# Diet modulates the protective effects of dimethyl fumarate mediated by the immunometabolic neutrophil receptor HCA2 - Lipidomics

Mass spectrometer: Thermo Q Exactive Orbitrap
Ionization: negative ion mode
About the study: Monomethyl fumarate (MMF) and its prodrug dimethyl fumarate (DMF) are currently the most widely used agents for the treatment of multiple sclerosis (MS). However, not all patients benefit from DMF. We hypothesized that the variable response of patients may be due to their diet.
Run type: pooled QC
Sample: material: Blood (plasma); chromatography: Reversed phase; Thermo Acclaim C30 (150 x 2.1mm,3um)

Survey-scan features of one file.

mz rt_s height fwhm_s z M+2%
942.588 991 3.7e4 16 1 -
698.875 991 3.3e4 84 - -
766.864 991 3.2e4 35 - -
791.539 992 2.1e5 14 1 18
834.642 992 2.0e5 14 1 -
736.648 992 1.6e5 8 1 18
781.511 992 1.5e5 12 1 39
774.529 992 1.4e5 10 1 -
706.638 992 1.0e5 10 1 -
940.799 992 9.8e4 8 1 -
774.560 992 6.1e4 8 1 93
812.516 992 5.9e4 10 - -
728.540 992 5.7e4 10 - -
1340.245 992 5.5e4 8 1 -
1330.214 992 5.3e4 7 1 -
850.823 992 4.3e4 33 - -
816.835 992 3.4e4 68 - -
982.637 992 3.2e4 7 - -
826.597 995 2.1e5 12 1 12
808.521 995 1.5e5 10 1 90
885.710 995 1.3e5 17 1 21
962.572 995 1.1e5 11 1 -
1030.560 995 7.8e4 9 1 -
940.674 995 6.2e4 10 - -
729.546 995 5.7e4 12 1 -
1098.547 995 5.0e4 9 1 -
1166.535 995 4.2e4 9 1 -
769.649 995 3.9e4 10 - -
630.888 995 3.8e4 80 - -
1234.522 995 3.6e4 7 - -
953.698 995 3.4e4 14 1 -
728.862 995 3.3e4 32 - -
826.680 996 2.4e5 11 1 -
872.685 996 2.2e5 11 - -
894.585 996 1.2e5 11 1 -
847.694 996 1.1e5 19 1 -
900.671 996 7.6e4 15 1 -
964.663 996 4.2e4 16 - -
1032.743 996 3.4e4 12 - -
726.563 998 6.0e4 10 1 -
896.677 1000 2.0e5 20 1 -
472.834 1000 5.6e4 31 - -
486.850 1000 4.4e4 28 - -
608.810 1000 4.1e4 8 - -
690.815 1000 3.6e4 22 - -
622.827 1000 3.3e4 26 - -
688.603 1002 3.8e5 12 1 31
715.622 1002 2.5e5 10 1 -
782.608 1002 1.3e5 12 1 -
915.690 1002 8.3e4 12 - -
914.689 1002 5.8e4 18 - -
650.365 1002 3.2e4 29 - -
808.624 1005 5.2e5 11 1 -
765.522 1005 2.9e5 11 1 -
755.494 1005 1.6e5 9 1 -
394.891 1005 1.3e5 22 - -
876.612 1005 1.1e5 11 1 -
658.394 1005 9.6e4 21 1 -
1028.609 1005 8.5e4 12 - -
1163.580 1005 8.4e4 13 1 -
734.592 1005 7.7e4 9 - -
680.620 1005 7.1e4 14 1 -
766.619 1005 5.5e4 9 - -
748.543 1005 5.4e4 11 - -
748.513 1005 5.0e4 9 - -
1347.565 1005 4.2e4 11 - -
1546.384 1005 4.1e4 9 - -
700.478 1005 3.2e4 22 - -
1403.590 1007 4.9e5 17 1 32
1471.578 1007 3.4e5 18 1 24
1810.356 1007 3.1e5 12 1 58
873.711 1007 3.0e5 11 1 -
1539.566 1007 2.9e5 17 1 21
1674.383 1007 2.9e5 12 1 54
1213.646 1007 2.7e5 13 1 26
1145.658 1007 2.6e5 13 1 -
1053.626 1007 2.6e5 13 1 39
1742.369 1007 2.4e5 13 1 68
917.651 1007 2.4e5 15 1 48
1281.632 1007 2.2e5 15 1 30
1121.612 1007 2.2e5 15 1 55
1077.671 1007 2.1e5 15 1 19
1878.342 1007 2.1e5 13 1 60
985.639 1007 2.1e5 15 1 53
1946.329 1007 2.0e5 11 1 83
1009.683 1007 2.0e5 13 1 -
2014.317 1007 1.9e5 8 1 70
1349.620 1007 1.9e5 15 1 -
876.681 1007 1.9e5 17 1 -
1080.643 1007 1.9e5 15 1 -
2082.301 1007 1.8e5 11 1 77
710.633 1007 1.8e5 7 1 -
1189.601 1007 1.7e5 17 1 47
1148.628 1007 1.7e5 15 1 -
1257.587 1007 1.7e5 15 1 49
1607.556 1007 1.7e5 17 - -
1485.596 1007 1.6e5 17 1 -
944.669 1007 1.4e5 15 1 -
914.782 1007 1.4e5 9 1 -
1216.617 1007 1.3e5 15 1 -
